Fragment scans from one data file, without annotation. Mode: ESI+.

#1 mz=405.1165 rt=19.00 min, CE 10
72.966 | 22; 141.141 | 29; 148.196 | 30;
229.083 | 280; 268.098 | 30; 299.673 | 29;
358.700 | 31; 364.062 | 144; 379.822 | 31;
382.070 | 89; 405.115 | 1000

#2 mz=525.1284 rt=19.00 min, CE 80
56.965 | 999; 167.001 | 59; 171.033 | 339;
176.986 | 49; 185.012 | 108; 189.044 | 637;
192.010 | 72; 194.997 | 362; 197.012 | 59;
207.054 | 122; 209.012 | 53; 210.020 | 468;
210.991 | 69; 213.007 | 1000; 214.015 | 119;
215.023 | 60; 220.004 | 65; 223.999 | 115;
225.007 | 77; 226.015 | 115; 227.023 | 98;
228.031 | 936; 229.002 | 196; 231.018 | 155;
238.015 | 175; 239.023 | 203; 240.031 | 56;
241.002 | 107; 242.010 | 280; 243.018 | 163;
244.025 | 167; 246.041 | 120; 256.026 | 82;
257.033 | 258; 258.041 | 62; 260.020 | 69

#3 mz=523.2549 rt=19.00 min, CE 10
87.015 | 21; 114.022 | 18; 122.082 | 23;
134.005 | 12; 178.229 | 32; 223.817 | 28;
239.020 | 22; 252.915 | 21; 273.805 | 24;
313.721 | 21; 316.817 | 21; 329.211 | 55;
395.694 | 21; 414.915 | 25; 458.183 | 21;
523.255 | 1000

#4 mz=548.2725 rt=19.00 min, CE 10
58.908 | 14; 63.021 | 14; 73.073 | 15;
128.161 | 14; 235.889 | 15; 312.266 | 15;
324.815 | 17; 336.159 | 15; 357.382 | 12;
431.173 | 16; 447.188 | 15; 510.508 | 14;
548.272 | 1000

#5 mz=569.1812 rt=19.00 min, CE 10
50.947 | 58; 54.948 | 30; 73.969 | 56;
80.939 | 59; 115.900 | 40; 178.228 | 177;
235.731 | 56; 279.332 | 61; 347.689 | 58;
370.110 | 57; 393.099 | 122; 393.147 | 1000;
457.187 | 51; 466.447 | 60; 480.136 | 59;
506.580 | 51; 523.108 | 56; 562.276 | 54;
569.180 | 997

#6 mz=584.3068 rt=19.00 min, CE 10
108.066 | 50; 144.954 | 53; 163.077 | 54;
172.900 | 58; 196.958 | 61; 214.238 | 40;
229.980 | 35; 250.041 | 40; 267.872 | 58;
275.141 | 51; 447.689 | 56; 584.307 | 1000

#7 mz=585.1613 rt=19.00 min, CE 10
73.047 | 34; 175.814 | 38; 243.056 | 39;
290.926 | 36; 352.225 | 35; 367.069 | 100;
368.072 | 152; 499.842 | 31; 525.128 | 1000;
530.931 | 35; 543.142 | 88; 544.103 | 157;
585.161 | 49

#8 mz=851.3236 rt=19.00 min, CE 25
79.893 | 30; 90.071 | 32; 154.019 | 31;
162.106 | 30; 178.215 | 41; 184.934 | 32;
243.127 | 37; 251.096 | 49; 269.106 | 403;
287.117 | 895; 305.127 | 51; 311.116 | 34;
328.233 | 31; 329.127 | 55; 331.394 | 40;
331.753 | 35; 339.112 | 72; 357.121 | 38;
367.107 | 55; 385.118 | 57; 427.127 | 263;
445.139 | 1000; 463.149 | 115; 473.488 | 30;
484.318 | 31; 499.259 | 135; 551.845 | 31;
599.562 | 33; 615.013 | 33; 673.795 | 30;
675.291 | 34; 692.266 | 34; 701.676 | 31;
814.558 | 31; 833.284 | 31

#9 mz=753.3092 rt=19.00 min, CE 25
57.083 | 34; 106.977 | 39; 141.889 | 38;
230.820 | 31; 340.142 | 34; 345.326 | 30;
345.764 | 37; 379.128 | 76; 400.887 | 35;
452.194 | 95; 464.218 | 213; 577.277 | 1000;
577.330 | 39; 577.885 | 31; 617.207 | 35

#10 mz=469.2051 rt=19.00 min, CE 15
94.126 | 42; 115.855 | 45; 169.993 | 42;
179.107 | 70; 196.928 | 36; 197.081 | 207;
205.043 | 48; 222.883 | 39; 226.057 | 42;
293.138 | 103; 293.173 | 1000; 294.000 | 43;
308.167 | 47; 321.134 | 106; 365.005 | 44;
429.055 | 71; 441.270 | 41; 447.064 | 90;
451.161 | 103; 469.205 | 899

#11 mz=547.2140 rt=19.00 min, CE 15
178.227 | 67; 185.081 | 209; 197.081 | 287;
214.220 | 38; 249.917 | 41; 253.187 | 40;
293.138 | 1000; 326.655 | 40; 350.949 | 45;
370.972 | 44; 371.078 | 98; 371.184 | 51;
389.089 | 70; 408.882 | 39; 414.962 | 38;
417.947 | 50; 432.190 | 42; 437.343 | 30;
443.242 | 45; 489.417 | 38

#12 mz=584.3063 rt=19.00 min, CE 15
130.046 | 27; 151.966 | 25; 203.132 | 32;
240.973 | 33; 314.941 | 37; 362.837 | 33;
374.112 | 36; 390.264 | 57; 408.165 | 59;
408.273 | 250; 469.108 | 36; 554.181 | 36;
584.306 | 1000

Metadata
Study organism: Homo sapiens
Dataset: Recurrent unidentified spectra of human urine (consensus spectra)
